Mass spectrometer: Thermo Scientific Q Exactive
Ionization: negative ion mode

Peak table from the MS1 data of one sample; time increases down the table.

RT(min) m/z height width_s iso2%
3.19 252.978 2.3e5 17 -
3.19 232.924 1.3e5 13 -
3.20 96.922 1.7e5 39 -
3.20 134.047 1.8e5 46 -
3.21 94.925 8.1e5 41 -
3.21 250.981 5.7e5 17 -
3.21 196.994 1.3e5 17 -
3.25 108.996 1.2e5 34 -
3.27 276.978 2.7e5 30 -
3.27 141.017 7.8e5 36 -
3.27 114.936 1.1e5 24 -
3.28 330.919 1.7e5 34 -
3.45 241.073 1.8e5 7 -
3.46 173.004 4.7e5 4 -
3.46 218.103 3.2e5 35 -
3.49 95.025 3.9e5 39 -
3.49 173.004 4.6e5 4 -
3.51 179.038 6.7e5 21 -
3.55 173.004 4.3e5 12 -
3.72 112.988 1.5e5 76 -
3.73 286.622 1.4e5 20 -
3.73 292.622 1.4e5 21 -
3.79 279.614 5.4e5 23 -
3.83 280.622 2.1e5 22 -
3.86 179.038 4.0e5 2 -
3.92 186.103 4.6e5 179 -
3.92 130.066 1.2e5 35 -
3.97 195.139 1.3e5 15 -
3.99 135.971 1.6e5 166 -
4.00 126.905 6.6e5 66 -
4.01 329.152 4.7e5 12 31
4.01 144.035 2.1e5 39 -
4.02 294.179 3.3e5 14 -
4.02 116.004 3.2e5 183 -
4.02 146.032 1.5e5 39 -
4.04 236.105 1.4e5 13 -
4.06 83.025 2.7e5 33 -
4.11 295.609 1.8e5 22 -
4.12 223.996 4.6e5 15 -
4.12 287.611 1.1e5 19 -
4.12 225.993 1.5e5 15 -
4.14 161.009 4.1e5 26 -
4.14 159.030 2.2e5 18 -
4.15 155.107 4.0e5 9 -
4.15 189.004 9.1e5 22 -
4.15 117.019 6.7e5 26 -
4.17 101.024 8.7e5 17 -
4.17 172.040 1.9e5 15 -
4.20 153.092 1.6e5 8 -
4.20 417.231 1.3e5 9 -
4.20 190.014 1.6e5 17 -
4.21 89.024 8.7e5 44 -
4.23 143.107 9.4e5 7 -
4.23 555.272 8.0e5 7 5
4.23 192.049 3.2e5 8 6
4.23 177.040 2.9e5 12 107
4.24 333.091 5.6e5 8 -
4.24 135.045 2.4e5 114 -
4.24 369.068 1.5e5 8 -
4.24 202.090 1.2e5 7 -
4.25 507.272 2.2e5 6 -
4.25 183.066 1.8e5 20 -
4.26 267.090 3.8e5 7 5
4.26 246.991 1.2e5 14 -
4.27 129.092 4.2e5 7 -
4.27 265.075 5.8e5 7 -
4.28 334.252 1.2e5 4 35
4.29 255.052 1.6e5 4 -
4.30 115.076 9.6e5 7 -
4.30 512.268 6.4e5 15 -
4.30 215.015 1.7e5 8 -
4.31 95.025 8.6e5 5 -
4.31 426.185 1.5e5 4 30
4.33 840.531 2.0e5 6 39
4.33 816.531 3.5e5 6 -
4.36 840.575 1.3e5 7 -
4.36 818.528 1.5e5 6 -
4.39 224.007 2.6e5 157 -
4.39 792.531 1.4e5 8 42
4.41 169.007 1.7e5 220 -
4.45 121.040 2.4e5 17 -
4.47 118.001 2.1e5 164 -
4.50 208.934 2.3e5 89 -
4.50 171.004 1.6e5 219 -
4.51 222.010 2.1e5 155 -
4.52 141.017 2.6e5 69 -
4.57 226.004 1.3e5 144 -
4.60 179.038 4.4e5 99 -
4.65 255.985 1.5e5 30 -
4.73 105.989 1.5e5 165 -
5.15 148.040 2.3e5 134 -
5.65 119.976 1.2e5 91 -
6.24 153.981 1.8e5 66 -
6.53 122.061 2.0e5 86 -
6.62 169.070 4.8e5 86 -
6.66 138.056 3.0e5 83 -
6.72 106.041 1.8e5 1 -
6.72 151.059 1.4e5 84 -
6.73 166.051 5.1e5 90 -
6.98 236.105 3.2e5 14 -
6.98 221.154 2.0e5 13 -
6.98 331.149 3.9e5 14 -
7.00 330.156 2.3e5 13 -
7.00 515.326 1.3e5 36 -
7.12 481.322 1.3e5 27 -
7.15 265.075 1.9e5 9 -
7.15 254.623 1.6e5 4 -
7.16 286.604 6.7e5 4 -
7.16 294.601 3.3e5 4 -
7.16 241.030 2.9e5 8 -
7.16 83.025 2.8e5 10 -
7.16 592.225 1.7e5 4 -
7.17 328.162 6.1e5 4 -
7.17 341.170 4.3e5 3 -
7.17 122.976 4.1e5 15 -
7.17 348.177 3.2e5 3 -
7.17 243.046 1.8e5 7 -
7.17 289.617 1.8e5 3 -
7.17 335.152 1.6e5 3 -
7.17 294.619 1.6e5 4 -
7.17 461.249 1.6e5 3 -
7.17 263.130 1.4e5 3 -
7.17 336.159 4.4e5 5 -
7.17 467.155 3.2e5 3 -
7.17 329.170 3.1e5 3 -
7.17 314.081 2.4e5 3 -
7.17 242.176 1.8e5 3 -
7.17 327.959 1.6e5 3 -
7.17 299.076 1.3e5 3 -
7.17 267.090 1.2e5 12 -
7.18 481.311 6.5e5 4 -
7.18 604.317 4.2e5 3 -
7.18 208.986 2.7e5 59 -
7.18 606.310 1.8e5 3 -
7.18 513.919 1.7e5 2 -
7.18 697.356 1.5e5 3 -
7.18 289.623 1.4e5 2 -
7.18 356.175 1.3e5 5 -
7.18 226.012 1.3e5 44 -
7.18 363.165 1.2e5 4 -
7.18 412.216 1.2e5 4 -
7.18 478.294 4.6e5 3 -
7.18 643.288 4.5e5 4 -
7.18 528.308 4.0e5 4 -
7.18 117.019 4.0e5 4 -
7.18 343.149 3.6e5 4 -
7.18 514.658 2.9e5 4 -
7.18 189.004 2.7e5 3 -
7.18 626.347 2.7e5 3 -
7.18 317.160 2.6e5 3 -
7.18 645.303 2.5e5 3 -
7.18 504.309 2.5e5 4 -
7.18 526.294 2.3e5 4 -
7.18 328.663 2.0e5 4 -
7.18 161.009 2.0e5 4 -
7.18 580.360 2.0e5 3 -
7.18 446.200 1.9e5 3 -
7.18 448.216 1.4e5 3 -
7.18 319.176 1.3e5 4 -
7.18 327.181 1.3e5 3 -
7.18 572.348 1.2e5 4 -
7.19 476.278 6.8e5 4 -
7.19 410.200 5.3e5 4 -
7.19 508.340 3.7e5 4 -
7.19 576.286 2.9e5 4 -
7.19 488.247 1.6e5 3 -
7.19 490.263 1.4e5 3 -
7.19 462.232 1.3e5 3 -
7.19 134.047 5.3e5 42 -
7.19 544.317 4.3e5 3 35
7.19 123.902 2.4e5 5 -
7.19 528.285 2.2e5 3 -
7.19 409.236 2.0e5 4 -
7.19 336.661 1.9e5 4 -
7.19 482.315 1.7e5 3 -
7.19 496.268 1.6e5 4 -
7.19 605.322 1.4e5 4 -
7.19 132.868 1.4e5 6 -
7.19 464.247 1.4e5 2 -
7.19 552.286 1.2e5 4 -
7.19 270.618 1.1e5 5 -
7.19 435.251 1.1e5 4 -
7.20 524.298 8.2e5 4 -
7.20 297.118 4.5e5 7 -
7.20 595.288 4.3e5 5 -
7.20 192.066 4.1e5 9 -
7.20 568.266 3.8e5 4 -
7.20 142.998 3.1e5 26 -
7.20 433.235 2.4e5 4 -
7.20 260.104 2.2e5 5 -
7.20 498.262 1.9e5 4 -
7.20 327.154 1.9e5 3 -
7.20 460.216 1.6e5 3 -
7.20 597.305 1.5e5 4 -
7.20 529.311 1.4e5 3 -
7.20 457.236 1.3e5 4 -
7.20 228.993 1.2e5 20 -
7.20 518.284 1.1e5 4 -
7.20 226.996 4.0e5 15 -
7.20 544.267 2.7e5 4 -
7.20 411.204 1.4e5 4 -
7.20 398.104 1.4e5 6 -
7.21 305.160 2.2e5 5 -
7.21 271.041 1.6e5 5 -
7.22 596.291 1.5e5 4 -
7.22 297.614 1.4e5 6 -
7.23 208.934 2.6e5 23 -
7.23 597.494 1.9e5 47 -
7.23 624.994 1.4e5 38 -
7.23 96.970 1.3e5 9 -
7.23 622.997 1.5e5 35 -
7.23 625.992 1.2e5 23 -
7.24 224.165 1.3e5 13 -
7.28 623.995 2.2e5 45 -
7.28 598.492 1.6e5 47 -
7.30 781.008 1.2e5 14 -
7.30 140.922 1.2e5 6 -
7.32 221.034 6.0e5 57 -
7.32 730.002 2.2e5 9 -
7.32 595.496 1.5e5 47 -
7.33 100.004 2.7e5 18 -
7.33 218.034 1.7e5 44 -
7.36 231.077 1.7e5 8 -
7.36 330.919 1.5e5 22 -
7.36 530.279 4.6e5 7 -
7.38 661.275 2.7e5 6 -
7.40 621.998 1.9e5 24 -
7.42 728.669 1.3e5 33 -
7.42 141.029 1.2e5 16 -
7.44 142.917 1.2e5 3 -
7.44 140.921 1.1e5 3 -
7.45 640.332 1.7e5 12 -
7.45 696.331 1.2e5 5 -
7.45 594.240 1.2e5 7 -
7.45 733.331 1.2e5 2 -
7.45 178.051 2.6e5 8 -
7.46 802.669 1.9e5 37 -
7.46 643.659 1.2e5 20 -
7.48 291.075 1.5e5 23 -
7.49 784.003 1.4e5 23 -
7.51 587.327 1.5e5 5 -
7.51 872.008 1.2e5 15 -
7.52 172.098 1.6e5 10 -
7.53 462.286 2.1e5 5 -
7.53 498.262 6.4e5 6 36
7.53 588.660 1.7e5 8 -
7.53 483.319 1.3e5 3 -
7.54 642.328 2.1e5 27 -
7.55 263.628 1.4e5 7 -
7.56 243.062 4.3e5 25 -
7.56 839.003 2.8e5 35 -
7.56 748.332 1.2e5 3 -
7.57 528.263 2.0e5 8 -
7.57 661.327 1.2e5 19 -
7.57 500.278 6.9e5 7 -
7.57 326.110 2.3e5 22 -
7.59 502.274 2.4e5 6 -
7.59 872.674 1.4e5 21 -
7.59 280.042 3.0e5 25 -
7.59 786.999 1.5e5 27 -
7.59 586.663 1.3e5 11 -
7.61 767.334 1.8e5 26 -
7.61 800.008 1.7e5 3 -
7.61 465.984 3.4e5 46 -
7.61 409.320 2.6e5 37 -
7.61 305.067 2.2e5 27 -
7.61 568.995 1.7e5 26 -
7.62 281.036 8.8e5 25 -
7.62 596.495 2.3e5 44 -
7.62 642.994 1.7e5 19 -
7.62 430.316 1.2e5 37 -
7.62 768.000 1.5e5 32 -
7.62 835.009 1.4e5 5 -
7.62 786.000 1.1e5 8 -
7.63 480.656 3.1e5 31 -
7.63 766.003 1.9e5 18 -
7.63 412.981 1.9e5 44 -
7.63 623.329 1.3e5 5 -
7.64 302.981 6.2e5 45 -
7.64 434.490 3.9e5 46 -
7.64 487.493 2.7e5 45 -
7.64 550.661 2.3e5 27 -
7.64 429.650 2.2e5 38 -
7.64 692.004 1.9e5 36 -
7.64 765.338 1.8e5 6 -
7.64 698.660 1.3e5 4 -
7.64 589.325 1.3e5 7 -
7.64 496.327 2.1e5 19 -
7.64 447.984 1.4e5 22 -
7.65 764.671 1.5e5 6 -
7.65 481.987 2.4e5 19 -
7.65 137.986 2.0e5 18 -
7.65 518.987 2.0e5 41 -
7.65 873.339 1.8e5 24 -
7.65 874.005 1.6e5 7 -
7.65 386.480 1.5e5 44 -
7.66 489.490 6.3e5 46 -
7.66 304.978 2.4e5 45 -
7.66 542.493 1.9e5 45 -
7.66 459.993 1.9e5 44 -
7.67 695.332 6.2e5 43 -
7.67 834.676 1.3e5 25 -
7.67 926.342 1.1e5 25 -
7.68 517.989 6.3e5 46 -
7.68 359.978 2.3e5 43 -
7.68 837.505 2.3e5 5 -
7.68 246.991 1.8e5 8 -
7.68 834.010 1.4e5 8 -
7.68 871.342 1.3e5 14 -
7.68 839.502 1.2e5 25 -
7.68 783.005 2.6e5 42 -
7.68 660.662 2.1e5 5 -
7.68 658.665 2.0e5 35 -
7.68 554.656 1.9e5 15 -
7.68 731.998 1.8e5 23 -
7.68 639.001 1.2e5 7 -
7.69 693.335 4.8e5 42 -
7.69 692.669 3.5e5 32 -
7.69 659.996 2.3e5 21 -
7.69 729.335 1.7e5 3 -
7.69 676.333 1.6e5 30 -
7.69 278.476 1.3e5 28 -
7.69 622.663 1.2e5 12 -
7.69 131.035 1.5e5 42 -
7.71 426.987 5.2e5 38 -
7.71 98.025 3.5e5 13 -
7.71 697.995 2.1e5 23 -
7.71 677.664 1.9e5 5 -
7.71 570.992 1.8e5 35 -
7.71 329.981 1.3e5 32 -
7.71 604.330 1.3e5 6 -
7.71 411.983 7.1e5 46 -
7.71 381.487 6.8e5 46 -
7.71 695.997 5.8e5 42 -
7.71 488.492 5.2e5 46 -
7.71 836.008 4.9e5 43 -
7.71 517.323 3.7e5 42 -
7.71 481.322 3.2e5 36 -
7.71 550.661 2.6e5 14 -
7.71 839.336 2.6e5 39 -
7.71 784.336 2.5e5 21 -
7.71 676.999 2.3e5 2 -
7.71 519.986 2.1e5 45 -
7.71 730.667 2.1e5 7 -
7.71 802.003 1.9e5 5 -
7.71 544.490 1.7e5 43 -
7.71 541.495 1.4e5 46 -
7.71 695.665 1.2e5 20 -
7.72 551.327 3.9e5 32 -
7.72 800.672 1.7e5 3 -
7.72 768.665 1.3e5 12 -
7.72 799.340 1.1e5 12 -
7.72 498.324 7.8e5 45 -
7.72 491.487 4.9e5 47 -
7.72 500.987 3.7e5 34 -
7.72 405.992 2.1e5 46 -
7.72 392.318 1.3e5 23 -
7.72 99.009 1.3e5 12 -
7.73 837.006 3.3e5 21 -
7.73 463.654 2.6e5 20 -
7.73 501.652 2.3e5 29 -
7.73 443.324 2.1e5 13 -
7.73 464.320 2.0e5 15 -
7.73 943.012 1.2e5 36 -
7.73 732.665 1.2e5 6 -
7.73 496.993 4.0e5 43 -
7.73 783.670 2.3e5 40 -
7.73 141.028 1.4e5 16 -
7.74 385.481 3.9e5 46 -
7.74 425.656 2.0e5 37 -
7.74 486.495 1.3e5 33 -
7.74 143.028 1.3e5 4 -
7.74 140.923 1.2e5 3 -
7.74 70.927 1.2e5 3 -
7.75 606.993 1.4e5 9 -
7.75 87.999 1.2e5 16 -
7.75 460.992 9.2e5 47 -
7.75 408.654 2.2e5 32 -
7.75 530.278 1.3e5 7 -
7.76 358.980 7.5e5 46 -
7.76 696.663 4.8e5 41 -
7.76 300.984 3.0e5 46 -
7.76 766.669 2.0e5 25 -
7.76 675.667 1.4e5 9 -
7.77 445.321 4.7e5 45 -
7.77 731.333 1.9e5 9 -
7.77 410.651 1.9e5 27 -
7.77 639.665 1.7e5 15 -
7.77 604.996 1.6e5 19 -
7.77 500.321 6.1e5 42 -
7.77 411.317 1.7e5 29 -
7.78 353.987 7.5e5 45 -
7.78 552.658 3.9e5 43 -
7.78 553.324 3.3e5 40 -
7.78 553.990 3.0e5 21 -
7.78 785.002 2.9e5 42 -
7.78 392.984 1.3e5 12 -
7.78 694.666 6.8e5 42 -
7.78 694.000 6.0e5 42 -
7.78 444.655 4.5e5 42 -
